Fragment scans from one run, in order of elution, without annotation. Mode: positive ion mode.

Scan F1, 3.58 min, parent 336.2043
86.101: 8
110.074: 6
120.085: 100
121.088: 11
128.073: 4
130.091: 5
132.086: 10
133.104: 4
136.078: 4
143.123: 10
147.120: 4
162.061: 4
164.077: 5
177.105: 23
178.090: 6
205.104: 5
205.138: 5
271.112: 5

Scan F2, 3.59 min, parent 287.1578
84.086: 8
91.059: 5
92.054: 9
105.074: 6
108.049: 19
120.084: 6
135.086: 5
147.120: 5
151.076: 5
156.016: 13
158.069: 4
159.122: 7
175.117: 8
215.129: 100
216.129: 5

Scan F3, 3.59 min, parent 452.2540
86.101: 10
100.080: 34
120.085: 6
146.085: 100
147.089: 6
156.069: 12
213.163: 6
241.157: 8
259.168: 20

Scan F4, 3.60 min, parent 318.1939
130.069: 13
132.085: 38
142.069: 9
144.085: 31
159.096: 100
160.080: 4
160.099: 11
170.064: 16
228.050: 6
301.157: 7

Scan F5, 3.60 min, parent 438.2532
86.101: 10
110.075: 5
119.054: 12
120.085: 9
129.106: 6
147.048: 100
148.052: 11
201.058: 13
203.120: 5
204.105: 66
205.108: 10
221.130: 8
229.158: 6
256.062: 6
275.178: 18
292.205: 41
293.209: 9
323.094: 18
363.201: 8
422.159: 6
435.222: 6
436.228: 5

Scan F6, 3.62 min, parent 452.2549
86.101: 8
100.080: 33
146.085: 100
147.089: 7
156.070: 7
213.164: 6
241.158: 6
259.168: 21

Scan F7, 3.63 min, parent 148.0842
77.045: 6
79.060: 5
91.058: 4
94.070: 15
95.054: 5
103.059: 43
104.058: 4
105.049: 15
106.069: 100
107.072: 5
118.070: 7
120.086: 15
130.069: 75
131.072: 6

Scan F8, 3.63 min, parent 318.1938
84.083: 8
86.103: 9
110.072: 7
120.087: 20
130.070: 17
130.089: 10
132.085: 23
141.104: 6
144.085: 30
145.091: 7
146.064: 8
147.121: 12
159.095: 100
160.081: 6
160.097: 9
161.101: 6
170.064: 19
201.125: 8
245.138: 8
252.195: 7
270.210: 11
301.162: 6

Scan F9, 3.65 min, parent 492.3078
72.087: 30
84.085: 21
86.101: 55
110.076: 32
120.086: 46
129.107: 83
130.054: 14
130.093: 14
132.105: 19
136.080: 47
145.065: 100
147.117: 16
169.137: 61
187.112: 45
197.132: 55
201.127: 59
203.143: 24
215.106: 28
229.120: 21
240.137: 66
268.169: 44
399.260: 33

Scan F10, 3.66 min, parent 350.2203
84.086: 8
86.102: 100
110.075: 23
120.085: 71
123.048: 7
131.087: 7
133.021: 8
146.101: 6
147.122: 9
149.063: 17
157.138: 56
166.091: 14
175.122: 9
188.073: 11
191.062: 7
191.125: 8
209.072: 6
221.104: 8
227.110: 13
247.083: 6
249.101: 11
303.113: 9

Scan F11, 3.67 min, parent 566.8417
86.101: 20
104.058: 23
130.091: 6
143.122: 17
147.117: 11
169.138: 6
171.117: 7
172.119: 40
215.143: 6
216.101: 11
217.140: 100
218.148: 19
219.138: 5
245.134: 22
269.128: 7
287.138: 12
302.156: 21
331.238: 6
370.175: 9
432.285: 6
457.240: 7
503.320: 6

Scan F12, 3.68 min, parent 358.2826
84.087: 4
86.101: 100
110.075: 10
120.085: 15
126.096: 4
130.070: 7
131.076: 4
132.106: 6
147.084: 5
147.118: 5
159.121: 6
199.185: 35
245.189: 12
289.165: 28

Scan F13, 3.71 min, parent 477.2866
86.101: 12
101.075: 4
116.075: 25
120.085: 42
121.088: 5
142.127: 6
147.120: 4
175.115: 4
187.148: 100
188.150: 10
215.143: 27
216.145: 4
263.142: 31
264.145: 6
354.231: 9

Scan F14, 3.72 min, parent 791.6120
72.086: 33
136.080: 42
173.133: 30
191.121: 31
201.126: 32
216.137: 38
218.152: 24
221.097: 55
245.131: 93
249.090: 89
273.125: 69
322.130: 25
332.126: 90
350.140: 100
400.195: 25
431.198: 34
455.227: 29
485.213: 43
502.197: 51
615.319: 41
683.307: 44
700.343: 48

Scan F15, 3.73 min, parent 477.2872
86.101: 11
101.076: 6
104.058: 5
110.075: 4
116.074: 33
120.085: 51
121.087: 5
136.078: 9
158.102: 4
185.169: 5
187.148: 100
188.151: 13
203.127: 6
215.142: 29
263.143: 33
264.144: 7
354.227: 4
407.228: 5

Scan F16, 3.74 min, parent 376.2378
70.071: 6
72.086: 10
86.101: 21
104.057: 8
120.085: 100
121.089: 6
132.085: 5
166.093: 4
172.120: 22
185.170: 18
187.086: 6
216.117: 5
217.140: 22
219.152: 16
263.142: 23
279.173: 12
303.145: 4

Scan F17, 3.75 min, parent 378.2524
70.072: 8
72.086: 18
86.101: 43
87.106: 4
95.090: 4
107.054: 4
110.078: 4
120.085: 100
121.087: 9
166.091: 11
172.120: 10
185.169: 44
213.164: 5
217.138: 11
219.150: 7
263.141: 6
279.173: 11

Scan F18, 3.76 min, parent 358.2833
86.101: 100
87.103: 4
96.050: 7
105.073: 7
110.075: 6
120.084: 5
123.049: 6
130.090: 9
132.106: 7
147.122: 11
197.101: 4
199.185: 34
227.176: 8
245.189: 14

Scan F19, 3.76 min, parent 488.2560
86.102: 5
108.048: 8
120.085: 7
122.064: 15
126.058: 11
138.059: 18
166.054: 100
167.057: 13
170.120: 8
295.167: 12

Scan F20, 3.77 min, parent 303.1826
84.086: 5
96.086: 8
105.074: 5
110.078: 5
120.085: 9
121.094: 11
124.080: 31
130.069: 4
131.089: 6
133.067: 7
133.104: 4
135.120: 7
138.096: 10
145.106: 9
147.084: 5
180.105: 100
181.108: 14
191.111: 4
286.054: 8
301.077: 6

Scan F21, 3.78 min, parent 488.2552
86.101: 13
108.049: 15
120.085: 11
122.064: 10
126.060: 12
130.069: 4
138.059: 22
148.043: 4
159.096: 10
166.054: 100
167.057: 8
170.121: 7
273.139: 5
295.167: 10

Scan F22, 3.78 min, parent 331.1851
259.155: 100
260.158: 7

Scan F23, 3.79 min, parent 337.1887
124.080: 12
136.080: 31
164.075: 100
165.077: 8
182.085: 20

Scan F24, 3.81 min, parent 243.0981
103.059: 5
118.070: 4
130.069: 10
145.080: 21
157.068: 5
170.075: 25
172.091: 100
173.094: 8
190.101: 5
198.070: 80
199.073: 7
200.085: 12
216.080: 66
217.084: 7

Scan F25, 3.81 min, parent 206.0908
118.070: 4
128.054: 33
132.049: 11
146.064: 100
147.066: 9

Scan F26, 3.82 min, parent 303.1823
120.086: 6
121.094: 10
123.049: 5
124.080: 25
133.072: 5
138.093: 11
139.099: 4
147.120: 4
180.105: 100
181.108: 12
243.091: 7

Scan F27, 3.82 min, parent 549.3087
86.101: 10
100.080: 10
116.075: 27
120.084: 25
146.085: 100
147.088: 8
156.079: 4
180.105: 4
213.163: 4
239.179: 6
243.092: 6
259.168: 78
260.172: 13
263.142: 43
264.145: 7
287.164: 36
288.166: 6
434.232: 5
450.301: 5

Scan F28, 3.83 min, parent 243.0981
103.060: 7
116.053: 4
118.070: 4
130.069: 12
145.080: 25
157.069: 5
170.075: 32
172.091: 100
173.094: 10
190.102: 5
198.070: 89
199.074: 9
200.085: 15
216.080: 70
217.084: 7

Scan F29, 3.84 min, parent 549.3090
86.102: 8
100.080: 13
116.075: 28
120.086: 37
146.085: 100
147.090: 6
180.105: 6
239.179: 7
241.156: 6
259.169: 76
260.171: 8
263.142: 39
264.147: 6
287.163: 38
288.168: 4
450.296: 4

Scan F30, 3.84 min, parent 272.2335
81.075: 6
95.091: 8
121.106: 4
222.189: 21
254.215: 100
255.217: 11

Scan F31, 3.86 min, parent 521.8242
70.071: 19
72.085: 16
86.101: 29
120.085: 100
136.080: 14
143.122: 52
157.104: 12
166.091: 15
170.085: 11
171.117: 33
180.107: 22
185.096: 31
199.185: 29
218.107: 62
228.092: 13
231.116: 14
277.121: 20
298.178: 11
313.186: 13
331.189: 20
363.223: 27
428.261: 21

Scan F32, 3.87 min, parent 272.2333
70.072: 5
81.074: 8
91.059: 4
95.090: 7
105.073: 4
119.090: 6
121.106: 5
147.120: 8
222.190: 23
254.215: 100
255.215: 10

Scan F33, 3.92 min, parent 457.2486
86.101: 8
107.054: 19
120.085: 5
126.095: 29
143.122: 14
144.106: 29
149.064: 5
180.106: 5
199.184: 5
206.121: 100
207.125: 14
229.158: 24
291.174: 13
292.158: 20
309.184: 52
310.187: 9

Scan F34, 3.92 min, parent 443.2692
107.053: 15
130.126: 25
149.064: 4
173.132: 6
206.121: 100
207.123: 16
277.191: 9
278.176: 20
279.181: 5
295.205: 42
296.207: 9

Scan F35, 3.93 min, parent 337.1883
124.081: 11
136.080: 33
164.075: 100
165.077: 8
181.101: 6
182.085: 16

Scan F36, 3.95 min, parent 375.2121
120.085: 16
129.107: 5
303.180: 100
304.183: 11

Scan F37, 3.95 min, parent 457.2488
70.071: 10
86.101: 15
107.052: 23
116.075: 7
120.084: 11
126.095: 29
136.077: 7
143.121: 9
144.106: 36
180.105: 11
187.149: 10
199.185: 13
206.121: 100
207.122: 11
227.178: 8
229.157: 20
291.171: 13
292.162: 19
293.161: 8
309.184: 49
310.185: 7
330.159: 8

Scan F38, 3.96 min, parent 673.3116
343.168: 38
344.176: 100
345.179: 24
468.251: 5
469.259: 28
470.261: 10
548.208: 27
549.210: 9

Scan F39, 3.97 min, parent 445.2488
72.086: 5
137.063: 66
138.066: 5
179.073: 13
250.147: 100
251.150: 18
267.174: 70
268.176: 12

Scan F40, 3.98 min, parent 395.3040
86.102: 29
107.090: 23
120.085: 98
121.089: 23
121.105: 25
147.085: 17
151.079: 20
163.079: 18
169.105: 16
175.078: 22
187.116: 16
201.095: 17
215.112: 21
243.178: 25
253.163: 19
265.088: 16
271.172: 35
342.245: 52
359.272: 58
360.259: 33
377.281: 100
378.285: 21

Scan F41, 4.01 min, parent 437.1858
348.088: 5
349.075: 10
366.100: 10
378.099: 100
379.103: 26
420.146: 43
421.149: 13

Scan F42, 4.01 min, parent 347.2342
105.073: 6
119.090: 6
131.087: 5
133.106: 6
143.089: 8
145.105: 17
147.121: 13
157.104: 9
159.121: 19
161.137: 8
171.120: 7
173.136: 8
183.121: 5
203.111: 7
217.125: 7
228.051: 33
253.198: 6
273.170: 100
274.172: 16
311.203: 7
329.213: 9
345.190: 81

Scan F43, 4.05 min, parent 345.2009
273.170: 100
274.173: 13

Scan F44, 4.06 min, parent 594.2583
126.026: 18
208.067: 24
227.146: 13
229.161: 5
253.162: 11
317.229: 14
335.239: 80
336.243: 20
352.161: 6
353.250: 22
354.252: 6
378.177: 5
460.253: 61
461.256: 20
462.256: 5
478.263: 100
479.267: 30
480.266: 7
496.274: 4

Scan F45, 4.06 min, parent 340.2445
59.058: 4
95.090: 5
103.080: 21
107.054: 4
117.094: 6
130.069: 23
131.075: 100
136.079: 6
164.074: 15
176.075: 9
273.170: 8

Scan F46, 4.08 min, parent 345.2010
273.170: 100
274.173: 11

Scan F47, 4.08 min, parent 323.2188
59.055: 4
85.071: 8
101.066: 6
103.080: 27
105.071: 5
107.053: 4
121.105: 4
131.075: 100
132.081: 8
147.049: 5
148.079: 10
166.088: 8
167.095: 6
175.151: 4

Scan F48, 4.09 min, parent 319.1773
106.070: 8
124.081: 4
131.075: 5
132.085: 5
134.064: 19
135.072: 8
136.079: 6
148.080: 100
149.085: 14
166.091: 66
167.092: 6
176.075: 17
194.085: 62
195.088: 7
259.148: 6

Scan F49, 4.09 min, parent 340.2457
103.080: 25
105.075: 4
111.087: 4
115.082: 4
130.071: 8
131.074: 100
132.076: 4
136.079: 5
164.075: 15
182.086: 4
273.171: 9

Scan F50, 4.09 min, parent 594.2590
126.026: 14
199.152: 5
208.067: 12
209.136: 4
213.167: 5
227.147: 12
319.245: 14
335.239: 4
337.255: 44
338.258: 9
460.254: 4
462.269: 100
463.272: 22
464.271: 5
478.264: 5
480.279: 10

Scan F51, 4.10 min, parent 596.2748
126.026: 17
199.152: 6
208.068: 13
209.136: 6
213.167: 6
227.146: 13
227.183: 6
241.198: 4
319.244: 14
337.255: 49
338.258: 14
462.269: 100
463.272: 32
464.270: 8
480.280: 8

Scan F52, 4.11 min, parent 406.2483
86.100: 18
100.081: 22
105.075: 4
107.089: 6
109.106: 5
112.116: 35
120.085: 7
124.116: 6
126.132: 6
127.093: 5
141.145: 6
145.104: 4
152.110: 5
162.059: 6
165.057: 4
166.091: 6
169.137: 84
197.133: 10
213.163: 100
214.166: 10
241.158: 7
279.174: 8

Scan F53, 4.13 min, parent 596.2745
126.026: 16
159.120: 5
199.152: 6
208.067: 13
209.136: 6
213.167: 6
227.146: 13
227.182: 5
319.245: 14
337.255: 48
338.258: 13
462.269: 100
463.272: 31
464.270: 8
480.279: 8

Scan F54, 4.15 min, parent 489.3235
86.101: 28
116.075: 25
120.085: 56
121.088: 6
136.082: 4
137.102: 4
138.095: 13
147.119: 5
168.068: 13
171.121: 4
182.084: 15
229.157: 17
233.168: 100
234.173: 22
261.164: 43
262.166: 8
345.148: 16
346.154: 8
349.143: 19
350.143: 9
374.246: 4
487.351: 9

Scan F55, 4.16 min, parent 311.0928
92.054: 21
108.049: 34
141.057: 4
154.065: 10
155.072: 7
156.015: 37
156.081: 100
157.083: 6
173.062: 7
218.026: 8
230.083: 5
245.106: 11

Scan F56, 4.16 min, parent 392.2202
105.075: 17
129.074: 22
130.054: 17
131.090: 19
133.104: 18
138.023: 12
143.090: 49
145.105: 13
147.121: 16
156.033: 20
156.070: 32
157.104: 13
159.120: 100
160.125: 15
171.121: 70
172.123: 15
173.135: 15
174.044: 53
186.080: 22
189.130: 14
201.167: 20
306.136: 18

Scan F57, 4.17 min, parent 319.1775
106.071: 5
124.079: 6
132.085: 5
134.064: 22
135.072: 9
136.079: 5
148.080: 100
149.084: 12
166.090: 58
167.093: 5
176.074: 18
194.085: 69
195.088: 9

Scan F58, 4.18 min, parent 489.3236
70.070: 8
86.101: 36
116.074: 30
120.085: 42
138.095: 22
163.115: 8
168.069: 23
173.137: 7
175.120: 7
182.084: 15
199.185: 11
229.158: 30
233.168: 100
234.171: 15
261.163: 51
262.165: 13
263.141: 71
289.117: 10
345.147: 36
346.151: 17
349.142: 43
350.146: 12

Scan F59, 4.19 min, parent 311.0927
92.054: 22
108.049: 37
141.057: 4
154.065: 10
155.072: 8
156.015: 40
156.081: 100
157.083: 7
173.062: 8
218.027: 6
230.084: 5
245.106: 11

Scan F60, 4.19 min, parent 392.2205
105.075: 25
117.074: 29
126.023: 20
129.074: 20
130.057: 23
131.090: 27
133.104: 19
143.089: 74
145.105: 32
156.033: 23
156.067: 21
157.104: 29
159.121: 100
171.120: 91
174.042: 49
186.078: 26
189.131: 31
201.167: 24
317.197: 97
318.199: 68
389.217: 35
390.223: 42

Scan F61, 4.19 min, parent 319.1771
83.091: 8
93.076: 6
95.088: 8
108.084: 33
119.091: 12
124.080: 12
126.096: 23
132.086: 6
134.064: 18
135.072: 7
136.080: 54
147.122: 7
148.080: 100
149.084: 15
150.094: 70
166.090: 56
168.106: 46
176.074: 15
178.090: 26
194.084: 60
196.099: 19
233.168: 8

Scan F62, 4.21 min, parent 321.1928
83.090: 18
107.090: 6
108.086: 80
109.089: 5
122.100: 4
126.096: 31
134.064: 7
134.099: 5
136.080: 82
137.083: 5
148.080: 16
150.095: 100
151.098: 12
166.090: 14
168.106: 67
169.109: 4
178.090: 40
194.083: 6
196.100: 29
233.168: 8
261.162: 5
275.177: 7

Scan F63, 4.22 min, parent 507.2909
85.033: 10
119.090: 14
126.026: 44
137.099: 16
144.106: 16
161.136: 9
166.090: 7
175.152: 19
180.106: 15
185.137: 21
193.162: 7
203.146: 27
204.089: 15
204.150: 7
221.157: 52
222.162: 13
328.160: 7
346.172: 8
381.277: 20
382.261: 100
383.267: 30
435.257: 34

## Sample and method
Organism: Mus musculus
Acquired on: impact
Method: LC-MS C18 positive ESI, maXis Impact
Latitude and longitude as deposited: 32.84 N, 117.26 W
Treatment: Trypanosoma cruzi infection (CL+Luc)
Infection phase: post
Extract: 50% methanol
Time: day 35 post-infection
Material: feces
Health: Chagas disease (infected)
Tags: Chagas, fecal, Trypanosoma cruzi
MassIVE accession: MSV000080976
